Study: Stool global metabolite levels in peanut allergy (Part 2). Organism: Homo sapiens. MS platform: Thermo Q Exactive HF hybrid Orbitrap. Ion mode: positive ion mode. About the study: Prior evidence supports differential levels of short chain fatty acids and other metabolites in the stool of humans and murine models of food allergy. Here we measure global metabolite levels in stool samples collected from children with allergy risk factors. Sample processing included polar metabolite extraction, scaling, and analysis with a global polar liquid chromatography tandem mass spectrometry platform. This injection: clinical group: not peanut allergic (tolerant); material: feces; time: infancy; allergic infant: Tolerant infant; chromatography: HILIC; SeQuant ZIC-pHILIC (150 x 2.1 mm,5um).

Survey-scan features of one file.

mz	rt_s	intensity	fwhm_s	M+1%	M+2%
97.9920	799	2.6e5	88	-	-
146.1182	799	9.0e4	7	-	-
304.1629	800	1.1e5	13	12	-
243.1714	800	9.5e4	16	11	-
304.1601	801	1.4e5	13	10	-
243.1692	803	8.3e4	23	13	-
122.0069	807	9.3e4	46	-	-
144.1023	809	4.5e5	31	4	6
203.0530	809	3.9e5	13	4	-
247.1411	809	8.2e4	15	16	-
214.0911	812	1.4e5	31	-	-
247.1390	812	8.5e4	13	16	-
204.0506	813	3.5e5	11	4	-
159.1132	815	1.0e5	15	-	-
276.1540	815	8.6e4	16	-	-
213.0987	816	3.4e5	104	-	-
74.0972	818	2.0e5	91	-	-
123.1002	820	1.3e5	21	-	-
527.1582	821	4.0e5	29	18	-
142.0979	824	2.2e5	19	-	-
166.0866	824	1.2e5	71	-	-
520.1849	824	8.7e4	25	25	-
520.1901	824	8.2e4	24	27	-
246.1107	825	9.2e4	12	-	-
163.1332	829	3.1e5	101	7	-
142.1230	830	2.6e5	21	8	-
290.1720	830	1.3e5	18	16	-
160.1467	830	8.6e4	21	-	-
214.0910	832	1.5e5	20	-	-
180.0448	833	1.4e5	50	-	-
105.0429	833	9.1e4	37	-	-
290.1695	834	1.1e5	22	15	-
169.0975	834	9.2e4	112	-	-
166.0648	834	8.2e4	75	-	-
171.1495	835	2.0e5	153	-	-
186.9445	837	8.8e4	41	-	-
74.0972	839	1.9e5	79	-	-
214.0912	839	1.3e5	18	-	-
100.1127	839	8.5e4	136	-	-
608.2011	842	9.7e4	33	-	-
153.1107	843	8.9e4	14	-	-
161.1287	846	3.0e5	52	5	-
214.0910	847	1.5e5	31	-	-
120.0661	852	1.0e5	23	-	-
97.9919	855	2.1e5	8	-	-
101.0603	856	1.2e5	34	-	-
168.9463	858	2.0e5	59	-	-
194.1026	859	2.7e5	44	-	-
120.9727	859	1.1e5	66	9	-
180.0449	861	9.5e4	29	-	-
145.1649	861	8.8e4	7	-	-
166.0865	867	1.2e5	37	-	-
145.1650	868	1.6e5	8	-	-
122.0068	868	1.2e5	57	-	-
146.9805	869	4.2e5	127	-	-
214.0915	869	9.5e4	42	-	-
176.0921	869	8.4e4	23	-	-
251.1762	870	1.7e5	21	13	-
212.1394	873	3.3e5	23	-	-
251.1742	874	1.6e5	21	-	-
145.1029	876	1.3e5	8	-	-
191.1032	877	1.2e5	10	-	-
129.1107	877	9.1e4	27	-	-
194.1027	878	1.9e5	13	-	-
145.1018	880	2.2e5	7	-	-
72.0816	882	6.0e5	147	4	-
212.1399	886	1.1e5	8	24	-
152.1283	887	4.2e5	122	-	-
145.1649	889	5.2e5	5	-	-
145.1008	889	2.8e5	13	-	-
164.9207	890	2.1e5	10	-	-
194.1028	890	1.2e5	6	-	-
142.9389	891	5.9e5	26	-	-
183.9655	891	1.0e5	9	-	-
116.0712	891	1.0e5	38	-	-
354.2865	892	9.3e4	24	-	-
257.9312	894	1.1e5	16	-	-
120.0659	895	8.9e4	13	-	-
262.8866	896	1.2e5	22	-	-
252.9756	896	1.0e5	14	-	-
194.1030	896	8.4e4	10	-	-
213.0985	897	1.9e5	21	-	-
145.1963	897	1.8e5	10	-	-
180.0448	897	1.1e5	18	-	-
145.1668	899	3.0e5	6	-	-
137.9833	899	2.0e5	16	-	-
145.0709	899	1.9e5	22	-	-
133.0279	899	1.1e5	14	-	-
145.1515	900	2.1e5	27	-	-
145.1156	900	1.6e5	11	-	-
262.8890	900	1.3e5	21	-	-
252.9781	900	9.4e4	11	-	-
144.7204	900	8.3e4	16	-	-
144.7189	902	2.4e5	10	-	-
145.5503	902	1.8e5	14	-	-
213.0989	904	1.3e5	28	-	-
183.9657	904	1.1e5	15	-	-
166.0866	904	9.4e4	30	-	-
338.3397	904	8.8e4	111	-	-
144.7512	905	1.0e5	19	-	-
